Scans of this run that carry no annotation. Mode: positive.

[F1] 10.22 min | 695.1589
117.094 999
133.090 683
175.137 659
351.227 575
389.253 838
403.252 775
432.274 963
433.277 561
438.289 605
447.293 860
461.297 587
490.315 731
505.336 732
548.356 566
638.766 919
639.101 889
692.794 562
693.457 848

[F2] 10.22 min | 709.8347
117.095 433
133.090 299
175.135 342
389.253 296
396.245 299
425.266 555
438.288 254
447.291 316
454.285 364
505.336 252
512.328 366
541.345 274
621.420 290
687.463 787
687.796 999
688.132 614
688.469 307
707.468 343

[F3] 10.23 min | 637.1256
108.090 288
117.094 379
175.136 217
389.253 331
424.275 246
447.295 642
477.304 228
487.328 198
505.333 370
563.380 216
593.388 235
621.419 307
634.091 420
634.424 285
634.760 218
634.915 631
635.166 999
635.418 598

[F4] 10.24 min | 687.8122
99.084 589
115.079 499
117.094 999
157.125 551
175.136 743
233.177 582
389.253 625
439.280 456
447.293 978
468.303 503
497.323 477
505.336 616
563.376 475
679.459 471
684.720 452
684.961 712
685.214 689
685.464 732

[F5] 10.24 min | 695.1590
117.095 999
175.136 670
380.246 733
389.254 784
403.253 633
409.268 588
432.270 784
438.289 556
447.295 858
461.293 834
490.315 990
505.334 659
519.335 604
548.355 518
621.422 503
639.103 556
672.791 593
693.462 724

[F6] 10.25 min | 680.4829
117.094 999
175.135 685
186.127 400
313.202 397
380.249 558
381.239 407
389.253 595
409.266 536
410.261 587
439.280 722
447.293 825
468.302 529
497.323 654
505.334 536
677.447 703
677.786 445
678.120 469
678.448 599

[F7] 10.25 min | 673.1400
99.084 159
108.090 270
115.079 151
117.094 438
157.108 121
157.126 168
175.137 333
233.179 194
388.246 128
389.250 261
391.235 118
433.272 137
447.295 277
449.272 123
505.331 214
563.379 224
621.414 123
671.438 999

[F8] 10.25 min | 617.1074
117.095 979
373.242 466
375.236 563
380.248 495
389.253 808
402.261 581
409.269 531
431.283 653
431.785 517
433.280 664
438.289 555
447.293 958
460.305 999
460.804 433
489.319 506
491.319 490
505.335 601
518.345 503

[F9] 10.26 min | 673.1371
87.048 281
99.084 224
108.089 435
115.079 337
117.095 636
157.125 267
175.135 417
233.178 294
313.200 228
371.240 239
389.253 356
391.232 224
431.271 198
447.294 408
505.338 312
563.374 361
621.419 292
671.437 999

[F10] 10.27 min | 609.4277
87.048 297
99.084 327
108.090 636
117.094 781
137.110 284
157.125 454
175.134 603
186.126 244
233.176 247
331.211 296
380.246 271
389.253 755
409.270 345
447.294 999
448.297 246
467.310 243
505.334 761
563.377 589

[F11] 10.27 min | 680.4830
117.094 839
175.136 515
380.248 552
381.238 575
389.252 623
391.233 663
409.266 614
410.260 969
438.290 539
439.281 692
447.294 999
468.301 671
497.321 743
505.337 549
526.344 675
563.379 531
677.449 577
678.452 528

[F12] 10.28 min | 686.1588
117.094 229
157.126 142
389.253 206
409.268 149
439.281 118
447.293 238
468.305 117
497.316 136
505.336 242
563.377 150
621.417 159
679.457 178
681.438 120
682.452 679
682.788 999
682.948 122
683.124 857
683.458 435

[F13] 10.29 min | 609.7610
87.048 376
99.085 323
108.090 412
117.095 574
157.125 334
175.136 447
331.212 369
371.244 320
389.252 767
447.293 910
467.311 522
496.329 329
505.334 999
563.375 862

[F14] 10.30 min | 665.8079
117.095 292
175.136 242
388.245 297
389.252 268
405.249 210
409.269 261
417.267 349
438.289 266
446.288 306
447.294 372
475.308 286
504.329 274
505.331 269
563.375 235
662.947 459
663.200 774
663.445 999
663.704 351

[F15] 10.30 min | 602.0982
117.095 377
175.136 434
313.201 318
331.210 366
351.227 499
380.248 679
380.748 315
389.252 707
409.269 780
409.772 332
438.288 781
438.792 432
447.293 999
467.309 599
467.811 338
496.331 409
505.333 561
525.353 309

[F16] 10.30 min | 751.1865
115.080 548
117.095 999
133.090 803
157.125 446
175.135 783
389.248 541
395.251 485
439.275 413
447.292 428
453.291 439
563.374 457
621.421 423
672.788 544
673.118 645
673.464 422
679.458 430
736.167 668
736.489 436

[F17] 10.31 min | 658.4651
87.048 529
108.090 657
115.079 511
117.095 999
157.125 409
175.135 532
186.126 381
233.177 335
389.250 632
405.246 513
419.259 345
424.277 348
447.292 770
482.315 417
505.334 583
563.374 539
621.416 414
656.431 330

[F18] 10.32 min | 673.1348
117.094 719
175.135 612
313.199 471
388.248 474
389.251 755
405.248 460
417.264 435
438.289 545
446.287 581
447.294 999
475.310 469
505.335 762
563.375 812
621.416 729
671.438 582

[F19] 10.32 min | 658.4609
87.049 531
108.090 575
117.094 999
157.125 560
175.135 771
233.177 549
380.248 438
389.253 662
405.245 412
409.271 377
419.265 356
424.273 453
447.293 899
453.295 438
505.337 652
563.378 767
621.418 639
651.429 425

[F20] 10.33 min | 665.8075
117.095 370
175.136 288
388.245 367
389.252 445
405.248 243
409.265 370
417.265 408
438.290 320
446.285 489
446.787 256
447.291 563
475.307 368
504.329 370
505.334 363
662.947 659
663.198 999
663.446 770
663.698 406

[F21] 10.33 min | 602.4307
117.095 549
313.200 345
351.228 444
371.242 411
380.248 887
389.252 923
409.269 903
409.771 416
438.290 855
438.793 398
447.294 999
467.311 791
467.810 373
496.332 490
496.832 276
505.336 582
525.350 289
563.379 443

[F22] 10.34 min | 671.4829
117.094 455
175.135 302
380.250 276
389.252 376
405.247 287
438.286 261
446.283 385
447.293 615
467.310 302
475.308 405
505.334 514
563.378 405
621.420 396
667.780 766
668.112 996
668.450 999
668.785 633
669.453 270

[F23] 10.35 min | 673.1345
117.095 768
175.137 516
380.247 456
389.250 840
405.246 514
409.267 562
438.291 574
446.285 541
447.295 999
504.325 507
505.335 879
563.379 651
579.372 417
621.421 560
637.410 431
658.446 439
671.434 499

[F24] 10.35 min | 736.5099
87.049 445
99.085 497
115.079 418
117.095 999
157.124 527
175.137 692
177.116 408
389.250 425
410.257 420
447.293 712
454.281 408
621.408 376
721.490 596
732.991 581
733.242 429
733.493 645

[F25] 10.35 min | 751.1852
99.084 440
117.094 999
157.125 513
175.136 596
389.246 610
418.256 545
438.290 418
447.287 969
496.329 457
505.328 773
534.334 450
563.367 653
621.405 773
679.459 563
721.480 403
736.158 720
736.499 720
737.500 624

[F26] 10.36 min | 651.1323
117.095 525
175.136 309
233.176 290
366.231 282
380.249 399
389.252 439
395.251 481
409.269 445
419.262 459
424.272 685
438.289 389
447.291 478
453.292 623
477.304 280
482.314 619
505.337 328
540.355 328
649.425 999

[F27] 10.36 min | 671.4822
117.094 193
175.134 141
389.252 252
405.247 140
417.266 169
438.289 141
447.293 297
475.308 176
505.336 201
563.372 209
621.416 187
637.410 159
667.439 168
667.777 659
668.111 999
668.447 730
668.783 242
669.117 129

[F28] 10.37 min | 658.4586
117.094 999
175.135 738
380.246 536
389.251 678
395.252 577
409.265 492
419.260 596
424.272 672
447.294 956
453.292 752
505.334 836
563.377 555
621.417 776

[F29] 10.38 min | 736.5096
99.084 546
117.095 923
133.089 763
157.125 812
175.135 792
389.254 565
409.269 595
447.291 647
483.305 518
505.336 689
512.327 575
570.369 572
621.421 652
679.458 595
711.455 526
721.488 889
721.820 999
732.998 633

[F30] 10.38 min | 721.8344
87.048 507
99.085 551
115.078 500
117.094 999
157.126 575
175.137 876
233.176 479
389.253 554
409.267 498
432.274 615
447.292 611
461.290 489
475.303 476
519.328 492
679.460 645
695.457 516
719.223 584
719.466 446

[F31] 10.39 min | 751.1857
99.084 456
117.095 722
175.135 555
389.244 396
409.264 397
447.280 679
476.299 504
505.327 714
534.340 408
563.370 636
621.411 563
679.454 745
721.481 698
721.821 512
736.161 999
736.497 906
736.831 461
737.497 644

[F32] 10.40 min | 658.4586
117.094 952
380.246 567
389.250 774
395.253 636
409.266 629
419.263 541
424.272 599
438.288 538
447.294 999
453.295 707
467.311 587
482.309 553
505.336 828
563.375 558
621.414 761
651.430 684

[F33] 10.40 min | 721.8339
87.048 479
117.095 731
157.126 654
175.136 695
389.249 597
432.272 660
438.287 591
447.291 999
467.307 511
490.313 543
505.330 654
548.353 574
549.357 517
621.415 699
667.427 584
679.456 640
706.807 630

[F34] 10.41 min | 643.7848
108.089 391
117.094 484
157.125 340
175.136 375
313.200 304
389.252 435
409.268 385
433.274 360
438.289 280
447.295 626
460.304 397
505.333 548
563.377 500
621.417 393
640.933 692
641.184 999
641.435 769
641.688 463

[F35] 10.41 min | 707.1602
99.084 604
117.094 720
157.124 755
175.135 999
233.177 703
313.195 459
389.250 521
395.256 497
446.280 484
447.293 869
449.277 492
453.290 456
482.314 509
505.332 781
563.372 518
651.431 509
658.443 492
679.459 494

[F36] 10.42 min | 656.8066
117.094 567
157.124 423
331.211 416
389.252 551
409.264 564
419.262 447
438.289 418
447.294 752
453.295 494
505.334 481
511.333 476
540.353 433
563.373 572
621.414 513
651.426 411
653.429 999
653.680 615
653.783 435

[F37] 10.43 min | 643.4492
117.095 709
175.135 396
375.239 381
380.247 348
389.252 533
431.279 348
433.277 380
447.293 618
460.306 411
489.319 392
491.319 419
505.334 581
563.377 502
640.934 775
641.184 954
641.434 999
641.691 386
641.929 466

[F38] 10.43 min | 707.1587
115.080 782
117.095 890
157.124 617
175.136 593
313.201 586
389.250 555
410.258 498
438.292 518
439.282 655
447.296 999
453.295 592
467.305 538
468.298 702
505.330 861
563.373 646
621.419 695
679.462 637
705.493 608

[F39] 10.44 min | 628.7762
87.050 295
108.090 545
115.078 376
117.095 999
137.110 353
157.124 478
175.135 772
233.177 657
255.158 276
389.252 564
433.278 317
438.284 382
447.292 929
448.297 308
505.334 570
563.378 618
621.415 564
625.432 304

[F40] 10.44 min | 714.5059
117.094 571
380.247 541
389.251 583
403.252 799
432.270 627
447.294 641
461.292 712
490.315 747
505.332 557
519.333 619
658.112 820
658.448 724
692.130 882
692.468 999
692.807 834
710.979 654
711.231 726
711.482 587

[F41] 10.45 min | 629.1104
87.048 545
108.089 310
117.095 956
157.125 550
175.136 721
233.179 417
331.211 395
380.250 419
389.254 849
409.268 532
438.287 435
447.293 812
467.313 385
505.336 700
563.377 703
564.383 308
621.423 444
627.414 999

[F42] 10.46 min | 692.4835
99.085 617
108.091 515
115.079 408
117.096 748
157.125 545
175.136 448
233.180 430
380.249 374
389.252 422
447.295 670
463.290 390
505.332 652
563.379 416
621.422 482
679.458 353
688.716 359
688.971 999
689.216 814

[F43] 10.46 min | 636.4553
117.095 673
175.135 545
373.239 478
375.238 483
380.247 694
389.252 860
402.264 683
409.271 733
431.282 999
433.279 608
438.289 808
447.294 817
460.303 658
467.313 630
489.324 977
491.322 470
496.331 431
505.337 777

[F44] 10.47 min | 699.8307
117.095 637
175.136 552
380.246 501
381.239 621
389.255 589
409.268 747
438.287 539
439.280 662
447.293 656
467.311 488
468.298 551
497.324 497
505.336 537
643.438 938
643.773 999
644.106 457
697.208 549
697.465 646

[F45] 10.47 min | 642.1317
117.095 642
175.136 630
375.236 557
389.252 777
402.264 582
431.280 573
433.278 741
447.292 999
489.318 578
491.321 541
505.338 774
563.376 884
607.406 699
621.417 855
638.669 876
638.766 543
638.924 535
639.100 596

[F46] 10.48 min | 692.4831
87.048 488
99.085 535
117.095 859
157.125 503
389.254 685
409.267 457
417.268 561
446.290 604
447.291 783
467.310 477
475.307 568
504.332 516
505.333 808
563.373 569
621.420 577
679.461 632
688.967 999
689.215 510

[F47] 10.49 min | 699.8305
117.095 841
381.238 733
389.252 693
391.234 642
410.260 800
438.292 677
439.278 957
447.296 976
468.298 999
497.324 696
505.335 623
526.346 719
643.436 858
643.773 778
644.104 608
677.460 704
677.796 987
697.460 778

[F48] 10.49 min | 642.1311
117.096 916
375.238 660
389.251 738
402.264 527
409.269 829
431.285 579
438.291 742
447.294 838
460.304 843
489.326 588
491.319 579
505.334 988
563.376 918
607.404 560
621.423 999
638.666 617
638.916 543
639.098 805

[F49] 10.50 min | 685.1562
117.094 917
175.136 528
233.179 547
380.249 673
388.246 653
389.255 734
405.246 626
409.269 581
417.265 999
438.292 550
446.287 871
447.291 776
467.311 569
475.309 707
504.329 793
533.347 540
562.372 514
629.097 511

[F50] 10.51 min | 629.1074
117.095 624
175.137 408
389.253 885
409.270 605
438.292 585
447.295 948
467.309 547
496.332 565
505.334 832
563.381 718
621.420 999

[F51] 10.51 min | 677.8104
115.080 150
117.095 383
157.126 154
175.136 202
186.127 147
233.177 145
389.253 180
419.265 159
447.294 208
453.297 145
505.338 185
563.380 147
621.421 225
674.945 543
675.198 999
675.446 707
675.698 486
675.940 180

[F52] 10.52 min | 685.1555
117.094 476
175.135 483
347.206 521
359.226 568
388.246 755
389.253 999
405.248 593
409.271 756
417.266 805
438.290 837
446.291 834
446.791 532
447.293 999
467.311 754
475.309 850
504.331 636
505.333 489
628.766 522

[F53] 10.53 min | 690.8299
117.095 343
389.253 450
405.246 359
417.265 311
446.287 364
447.293 340
475.310 355
505.336 365
563.381 321
621.420 386
687.131 367
687.465 892
687.799 824
688.133 485
688.466 957
688.719 999
688.970 972
689.219 462

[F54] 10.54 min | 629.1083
117.095 576
175.136 430
380.250 486
389.254 742
409.271 598
438.292 705
447.296 999
467.311 626
496.332 485
505.338 752
563.379 813
621.424 936

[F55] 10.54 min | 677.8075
117.096 8
175.139 8
380.248 8
389.252 10
424.277 8
447.294 11
453.297 8
482.316 8
505.338 8
511.340 7
563.379 9
621.421 8
651.431 7
674.946 18
675.197 23
675.449 19
675.699 12
677.798 999

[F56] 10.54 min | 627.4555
117.095 462
175.137 296
313.203 353
331.215 316
380.247 326
389.255 605
409.271 620
409.775 281
438.291 552
438.792 338
447.296 999
467.312 504
496.334 429
505.340 856
525.356 279
563.380 745
621.423 857
622.425 430

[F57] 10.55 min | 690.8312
117.096 224
389.252 275
409.272 186
417.265 205
447.296 298
475.309 200
505.335 266
563.380 193
621.423 229
679.464 292
687.131 556
687.465 713
687.799 642
688.136 257
688.468 599
688.720 999
688.969 708
689.217 382

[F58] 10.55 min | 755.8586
117.094 796
432.272 391
447.291 417
468.301 415
482.318 421
483.312 417
504.333 469
526.341 648
677.461 632
677.796 999
678.135 515
692.475 618
706.805 462
707.145 674
707.482 395
711.464 440
741.180 495
741.505 399

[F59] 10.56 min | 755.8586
99.085 6
117.094 6
133.090 6
157.125 7
175.137 7
233.178 8
389.251 8
447.293 6
453.298 6
505.336 7
621.419 6
677.464 6
677.796 10
706.813 8
737.506 6
740.836 11
741.167 8
755.848 999

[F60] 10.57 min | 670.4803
117.095 549
175.137 467
361.225 398
366.236 424
380.250 626
389.256 648
395.254 611
409.271 791
419.263 609
424.274 999
438.291 582
447.297 943
453.299 902
467.316 516
482.318 765
505.339 455
511.339 543
540.358 413

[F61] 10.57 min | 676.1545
117.095 653
186.127 597
380.247 568
389.253 961
409.272 724
419.264 790
424.277 840
438.291 646
447.295 907
453.297 588
467.312 641
482.315 798
505.337 817
563.380 752
621.420 999
651.427 673
673.120 953
673.458 995

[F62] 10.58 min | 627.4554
117.094 279
186.127 244
313.203 292
331.213 330
371.245 244
380.754 244
389.254 720
409.268 519
438.292 532
447.296 999
467.314 378
496.329 379
505.339 719
525.354 245
554.377 278
563.379 782
621.421 886
624.432 341

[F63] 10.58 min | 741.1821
99.085 7
117.095 7
389.255 7
402.265 6
417.266 6
424.275 6
447.290 6
453.297 7
482.317 7
677.471 7
692.135 9
692.472 10
692.809 6
721.830 10
726.490 6
737.506 12
739.513 6
741.172 999

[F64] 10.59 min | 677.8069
117.095 814
389.254 735
409.270 548
419.264 587
424.275 691
438.291 628
447.294 999
453.293 803
477.306 524
482.314 685
511.336 517
563.376 572
621.417 538
651.429 538
674.943 727
675.193 923
675.449 956

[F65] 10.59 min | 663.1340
87.049 501
108.090 704
115.078 622
117.095 999
157.127 576
175.136 617
233.179 553
313.202 500
389.253 759
402.261 513
429.289 472
431.284 695
447.294 964
460.302 522
505.337 579
563.377 644
621.423 713
661.464 432

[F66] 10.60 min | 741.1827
99.086 351
117.096 999
157.127 487
175.137 654
432.270 632
433.283 385
447.293 358
490.315 414
505.338 377
692.471 552
700.462 417
721.498 429
737.501 712
739.491 351

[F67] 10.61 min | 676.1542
117.095 721
389.254 755
395.250 480
419.264 588
424.276 628
438.291 606
447.294 999
453.297 628
482.317 842
505.338 782
511.338 576
563.380 644
621.420 798
651.433 561
672.796 521
673.123 636
673.456 550
673.710 522

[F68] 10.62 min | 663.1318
117.094 999
157.126 593
175.135 678
373.241 543
389.251 677
402.262 520
409.266 498
431.282 586
433.277 595
447.295 794
460.305 710
489.328 471
505.337 840
518.347 486
563.380 800
607.404 518
621.420 838

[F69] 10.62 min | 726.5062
115.080 537
117.096 943
175.134 637
419.266 539
439.280 614
447.294 605
453.294 599
468.306 543
505.333 573
677.457 999
677.797 926
678.122 999
679.461 586
706.802 612
723.229 594
723.488 759
724.489 729
724.993 708

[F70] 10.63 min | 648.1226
108.090 370
117.095 488
175.135 642
186.129 359
380.249 377
389.250 299
409.271 385
447.290 530
467.311 483
496.334 405
505.340 384
563.375 416
621.416 570
628.764 748
629.098 999
629.433 538
644.445 412
644.778 516

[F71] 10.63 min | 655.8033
117.093 254
373.242 243
380.246 249
389.252 308
402.262 332
409.271 359
431.282 394
433.280 249
438.289 322
447.293 293
460.302 358
460.806 260
489.325 322
496.335 255
652.930 861
653.183 999
653.435 980
653.684 448

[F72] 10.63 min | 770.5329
108.089 318
117.095 517
389.249 336
447.293 382
496.330 380
505.326 369
711.485 696
711.822 999
712.150 518
726.498 366
726.816 410
737.508 295
740.842 371
741.170 628
741.508 460
755.515 523
755.844 499
756.182 384

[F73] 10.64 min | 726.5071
99.085 844
117.094 802
157.125 548
175.135 740
389.254 629
395.253 568
439.284 562
447.293 999
468.299 696
497.323 855
505.335 803
555.376 601
621.424 673
677.461 541
677.800 670
679.460 686
723.486 795
724.990 585

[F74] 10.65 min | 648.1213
108.090 568
117.096 835
157.124 437
175.138 453
233.178 471
351.230 428
380.249 423
389.256 999
409.271 603
438.290 730
447.295 997
467.309 582
496.329 515
505.334 610
525.355 418
563.377 833
621.420 763
629.095 509

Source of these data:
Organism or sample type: Mus musculus
Acquired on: impact
Sample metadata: method: LC-MS C18 positive ESI, maXis Impact; material: feces; infection phase: post; extract: 50% methanol; treatment: uninfected control; latitude and longitude as deposited: 32.84 N, 117.26 W; health: healthy; time: day 49 post-infection
Accession: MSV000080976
